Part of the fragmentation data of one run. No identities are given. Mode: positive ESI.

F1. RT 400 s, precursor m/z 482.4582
113.095 5
133.039 14
177.049 16
183.143 3
221.060 10
239.062 4
283.074 54
284.080 4
315.175 4
421.200 5
461.116 5
465.213 100
466.216 31
467.218 6

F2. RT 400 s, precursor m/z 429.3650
131.020 13
133.037 100
168.044 13
175.035 14
177.047 39
178.051 16
188.039 15
199.053 18
210.043 14
221.061 14
265.068 13
327.080 14
329.071 29
420.136 14

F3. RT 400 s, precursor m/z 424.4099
133.038 30
134.041 5
151.042 6
169.136 5
177.050 11
221.060 6
239.065 42
240.067 10
257.155 10
301.164 6
363.179 5
407.192 100
408.194 25
409.207 5

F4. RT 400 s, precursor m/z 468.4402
133.038 26
155.041 12
177.049 36
199.054 10
221.061 16
257.155 32
283.073 32
284.078 10
301.167 9
362.095 25
451.203 100
452.206 23
465.212 9
466.224 8

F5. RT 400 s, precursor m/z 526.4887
133.038 16
177.049 17
183.144 5
221.058 9
239.060 3
271.168 5
283.072 5
309.084 5
315.177 6
327.085 45
328.088 8
509.225 100
510.227 31
511.232 6

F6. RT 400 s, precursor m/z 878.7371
111.078 20
133.037 61
183.140 19
227.046 20
265.068 24
271.167 27
315.177 25
504.048 19
679.174 23
781.262 20
795.264 26
796.252 20
861.306 100
862.310 25

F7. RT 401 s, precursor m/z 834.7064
117.091 10
133.086 20
171.110 8
175.094 10
177.112 18
183.210 9
221.137 13
265.164 10
271.262 10
397.240 10
737.507 20
817.589 100
818.589 42
819.587 15

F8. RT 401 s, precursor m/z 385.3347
102.066 51
111.072 58
113.130 45
118.986 49
124.077 64
133.088 100
146.094 100
226.159 47
251.083 64
323.186 64
339.047 55
355.091 47
369.165 49
382.991 49

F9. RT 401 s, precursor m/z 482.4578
133.086 15
177.112 13
183.213 6
195.124 3
221.137 5
239.150 5
265.166 3
271.260 5
283.173 49
284.178 11
315.288 7
465.377 100
466.381 29
467.384 6

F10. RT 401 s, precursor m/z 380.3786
107.069 10
127.053 11
133.086 20
169.196 17
177.112 24
195.124 78
196.126 17
257.244 13
330.181 12
361.727 11
363.310 100
364.310 32
371.224 12
378.323 11

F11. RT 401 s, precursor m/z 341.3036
105.032 40
112.105 4
116.014 4
119.003 5
124.991 4
128.059 5
163.076 100
164.078 5
167.873 5
197.011 4
215.025 5
249.115 5
339.112 4
339.311 4

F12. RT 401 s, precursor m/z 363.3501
105.034 79
123.120 38
124.090 51
133.088 59
144.080 48
145.012 41
151.096 100
164.080 87
177.113 83
190.099 37
191.117 38
233.079 37
243.102 44
340.219 37

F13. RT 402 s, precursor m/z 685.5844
113.132 13
131.068 19
133.085 100
161.119 15
177.112 77
183.210 20
221.139 19
265.164 27
271.264 30
309.190 20
315.288 28
353.216 16
503.305 50
504.310 14

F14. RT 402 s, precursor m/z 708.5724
243.111 13
245.065 12
353.262 13
365.135 100
366.138 40
687.511 15
704.540 50
705.541 43

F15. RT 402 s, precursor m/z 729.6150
133.086 100
175.097 32
177.112 75
183.212 28
221.138 81
222.138 24
265.164 44
271.264 38
309.190 30
316.300 24
371.226 27
397.245 24
485.293 32
547.333 72

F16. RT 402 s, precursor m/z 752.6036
431.732 27
517.221 26
748.576 79
749.576 100
750.136 30
750.562 25

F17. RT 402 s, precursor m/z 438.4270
111.117 5
127.150 5
133.085 16
141.160 4
177.111 23
178.111 4
183.209 6
239.149 100
240.153 10
271.264 5
315.283 5
406.255 4
421.351 78
422.355 29

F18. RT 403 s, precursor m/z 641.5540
133.086 42
177.113 27
183.210 9
221.138 21
265.161 10
271.264 12
309.190 9
315.288 17
325.198 100
326.201 25
337.104 84
338.108 20
341.170 15
459.280 38

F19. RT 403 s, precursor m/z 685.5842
117.090 28
133.085 100
177.112 74
183.209 47
221.138 26
227.237 19
265.164 44
271.261 29
309.189 53
310.200 27
315.289 41
441.266 25
503.302 92
504.309 38

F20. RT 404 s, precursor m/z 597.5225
117.091 29
133.084 100
175.097 17
176.099 14
177.112 81
183.209 18
221.139 36
265.166 21
315.289 28
327.197 32
353.217 13
371.228 15
415.253 97
416.250 25

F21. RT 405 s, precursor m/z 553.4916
133.086 52
177.111 53
183.209 30
221.138 30
227.236 9
265.163 11
271.265 29
283.174 11
315.287 22
316.291 11
327.199 25
371.227 100
372.229 15
465.390 10

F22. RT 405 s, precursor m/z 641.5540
133.086 82
161.117 20
177.112 100
183.207 25
221.138 41
265.163 29
271.263 29
309.195 20
315.287 24
325.199 96
326.203 25
337.106 75
415.254 24
459.281 70

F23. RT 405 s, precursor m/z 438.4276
133.085 42
151.094 6
177.110 16
183.208 5
195.122 9
199.127 6
221.133 6
239.148 100
240.152 20
271.263 6
340.209 8
421.352 91
422.353 21
423.357 6

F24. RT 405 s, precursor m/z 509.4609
127.148 8
133.086 74
141.166 6
177.113 40
183.210 9
221.137 21
227.235 8
239.150 14
271.263 15
283.175 15
315.289 17
327.202 100
328.207 22
465.382 7

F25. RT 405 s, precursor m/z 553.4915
89.059 11
131.071 17
133.086 100
177.111 45
183.209 23
221.137 48
265.165 15
271.261 21
309.189 13
315.287 36
327.204 24
371.229 97
372.229 13
509.404 15

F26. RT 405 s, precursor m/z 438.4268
133.086 28
134.088 4
177.111 12
183.212 3
195.123 7
199.123 3
221.137 6
239.149 100
240.150 12
241.157 5
340.208 3
421.352 62
422.356 26
423.351 6

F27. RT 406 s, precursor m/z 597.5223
113.134 15
133.086 60
177.112 76
183.208 20
221.137 42
265.163 32
271.266 33
283.170 20
315.287 37
371.227 16
415.253 100
416.257 31
417.248 17
553.435 20

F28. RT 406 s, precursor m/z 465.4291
113.133 11
127.150 11
133.085 87
177.111 40
178.112 8
195.123 13
221.138 13
221.182 7
271.262 18
283.176 100
284.180 10
315.291 14
421.350 11
422.347 9

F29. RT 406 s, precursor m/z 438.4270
127.148 2
133.085 29
151.096 3
177.111 13
183.209 3
195.123 3
221.137 2
239.149 100
240.152 17
271.261 3
315.293 4
421.352 81
422.356 17
423.358 4

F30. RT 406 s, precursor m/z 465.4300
99.117 7
117.089 6
127.145 7
133.085 44
177.111 21
178.110 6
183.210 15
221.145 10
227.237 10
239.150 11
271.264 7
283.175 100
284.177 23
377.320 5

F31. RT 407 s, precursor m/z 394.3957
107.070 2
111.118 2
127.146 2
133.085 18
151.097 5
177.112 7
195.123 100
196.126 16
227.234 2
271.262 2
315.282 2
377.326 47
378.330 11

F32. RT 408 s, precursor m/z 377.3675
107.069 4
117.070 4
127.152 4
133.085 27
151.096 6
152.103 4
173.127 4
177.113 9
184.213 4
195.123 100
196.127 5
217.138 4
247.086 4
289.284 4

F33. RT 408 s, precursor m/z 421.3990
127.144 5
133.085 45
151.097 6
166.105 5
177.111 16
195.120 9
221.140 6
227.235 8
239.149 100
240.151 8
259.154 6
271.267 7
315.285 4
419.279 5

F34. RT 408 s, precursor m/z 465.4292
127.145 10
133.086 46
134.088 18
141.163 12
177.111 33
179.119 10
195.124 15
221.137 16
239.149 11
283.174 100
284.176 14
285.183 10
315.291 15
421.354 12

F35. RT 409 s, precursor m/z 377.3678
89.065 4
113.133 6
127.148 8
133.085 27
134.086 6
135.094 6
151.097 8
155.116 5
177.112 17
195.122 100
196.127 13
235.163 4
333.306 4
337.102 5

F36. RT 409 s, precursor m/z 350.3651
107.070 4
127.150 4
133.084 14
134.107 4
151.095 100
151.145 6
152.098 20
245.033 4
259.110 4
267.050 4
308.256 4
333.301 23
334.305 5
335.308 4

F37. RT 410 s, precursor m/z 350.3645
95.089 5
107.070 9
113.135 4
133.087 14
134.089 5
150.813 5
151.096 100
152.101 8
176.981 4
177.111 5
187.142 5
330.022 5
333.240 4
333.300 28

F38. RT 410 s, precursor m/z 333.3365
105.031 36
107.069 6
133.088 9
149.060 100
150.065 13
151.095 28
152.098 9
175.105 6
183.219 6
244.178 5
284.933 6
309.080 6
312.185 6
331.153 6

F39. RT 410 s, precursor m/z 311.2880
105.034 59
139.143 62
149.056 100
153.989 70
155.106 62
168.866 54
169.127 59
169.997 59
207.220 54
257.988 68
269.988 57
273.189 62
292.224 59
297.708 73

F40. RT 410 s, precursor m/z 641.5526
133.086 79
161.117 21
177.111 40
183.211 46
221.138 29
265.168 46
315.289 40
325.203 30
326.197 21
327.197 25
337.108 37
371.232 20
459.281 100
460.285 29

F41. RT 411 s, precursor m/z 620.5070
113.056 74
155.143 68
166.093 82
241.118 68
317.229 68
319.218 74
345.107 71
349.193 74
519.919 76
550.317 76
600.457 85
612.078 76
617.495 100
617.758 71

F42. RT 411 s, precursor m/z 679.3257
231.120 2
257.175 3
275.171 2
337.105 44
338.110 9
339.111 4
345.225 2
348.952 2
365.135 100
366.137 17
367.143 4
651.416 2
675.510 3
677.483 25

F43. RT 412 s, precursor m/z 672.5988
115.109 39
163.076 27
173.153 100
174.156 30
183.208 23
213.114 25
231.196 79
233.182 43
289.236 49
376.937 24
655.504 94
656.495 61
657.505 28
669.332 31

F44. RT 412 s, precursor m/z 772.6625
129.108 46
133.087 46
157.121 100
215.161 82
219.064 53
219.126 47
273.209 79
280.254 49
317.076 46
633.437 60
686.546 53
755.539 67
755.580 63
757.563 70

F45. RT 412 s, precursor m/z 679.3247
137.973 4
151.119 4
184.074 4
225.004 4
252.171 4
337.106 50
338.106 18
365.135 100
366.139 16
367.144 5
369.138 4
563.366 4
638.400 4
677.483 100

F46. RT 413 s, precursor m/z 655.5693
115.110 18
173.153 100
174.155 17
175.130 15
176.144 10
231.194 33
233.168 11
289.241 18
291.211 12
337.104 49
338.106 52
365.139 14
415.216 11
641.481 15

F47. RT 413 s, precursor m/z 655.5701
115.110 55
117.090 17
173.152 100
174.155 11
175.133 18
231.195 32
232.202 15
233.180 18
289.238 14
337.105 34
338.107 19
425.308 12
459.273 15
641.482 18

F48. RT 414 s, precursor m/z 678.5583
149.057 3
292.112 3
327.221 3
331.214 4
336.136 3
337.102 43
338.108 10
365.135 100
366.137 17
389.258 3
571.488 3
674.537 4
675.377 4
677.056 3

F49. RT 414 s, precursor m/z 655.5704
115.112 23
117.091 17
173.153 100
174.156 9
175.133 11
177.111 9
231.195 56
289.238 8
337.105 13
338.112 23
365.127 7
459.285 14
641.481 23
642.492 14

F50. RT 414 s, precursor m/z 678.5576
184.111 4
269.169 4
337.104 48
338.107 11
365.135 100
366.140 32
366.207 4
367.140 5
447.290 5
505.347 5
563.380 5
674.542 6
675.484 8
676.454 5

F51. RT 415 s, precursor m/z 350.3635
127.114 4
133.086 14
141.162 5
151.096 100
152.100 21
163.081 5
196.094 5
253.170 4
260.832 4
262.830 4
271.270 7
333.299 20
334.307 8
345.222 4

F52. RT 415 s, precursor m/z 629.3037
163.070 93
164.082 89
183.117 81
244.063 96
251.197 85
266.076 81
283.050 81
301.166 85
338.107 100
346.220 85
380.191 93
383.232 93
415.269 100
591.424 96

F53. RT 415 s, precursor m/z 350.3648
119.086 2
127.147 3
133.087 12
134.090 3
151.097 100
152.099 10
183.207 3
194.092 2
263.139 3
319.894 3
333.301 25
334.302 6
335.310 2
347.725 4

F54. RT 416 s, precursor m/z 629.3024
99.043 67
129.101 58
133.082 69
157.016 67
164.087 72
262.108 58
278.897 61
290.145 58
299.072 64
303.136 67
337.099 100
339.109 67
507.207 64
627.477 61

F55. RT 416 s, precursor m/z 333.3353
74.958 6
89.059 4
105.033 40
113.131 4
127.148 5
133.086 8
149.059 100
150.062 15
151.095 21
152.100 5
191.172 5
192.028 5
251.061 5
305.116 5

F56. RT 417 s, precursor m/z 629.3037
165.077 28
165.108 33
221.117 47
253.066 28
261.107 46
295.182 45
309.189 31
322.195 29
327.185 31
337.102 100
338.100 39
338.128 28
340.711 28
445.364 30

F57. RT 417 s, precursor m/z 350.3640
113.133 8
120.994 5
133.086 27
134.092 5
151.097 100
152.100 8
183.211 11
193.154 5
205.198 5
234.028 5
236.914 5
333.300 19
334.305 7
348.233 7

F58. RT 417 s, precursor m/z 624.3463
105.034 39
163.075 100
164.079 27
221.118 17
222.119 11
223.156 8
255.229 12
337.102 48
338.109 14
369.134 20
427.165 21
427.370 13
445.373 12
621.443 15

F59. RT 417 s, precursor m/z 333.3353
90.062 3
105.033 25
106.036 6
113.855 3
133.084 4
149.060 100
150.061 12
151.096 13
152.101 3
163.078 3
251.042 3
275.066 4
309.168 3
311.192 3

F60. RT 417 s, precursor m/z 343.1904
105.033 46
106.036 25
149.065 7
162.885 7
163.004 8
163.076 100
164.081 27
165.083 6
301.149 6
309.213 6
324.356 9
328.319 6
340.722 8
341.267 8

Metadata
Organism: Homo sapiens
Acquired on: maXis
Preparation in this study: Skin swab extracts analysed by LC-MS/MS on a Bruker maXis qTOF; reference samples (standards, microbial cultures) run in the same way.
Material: skin swab
Dataset: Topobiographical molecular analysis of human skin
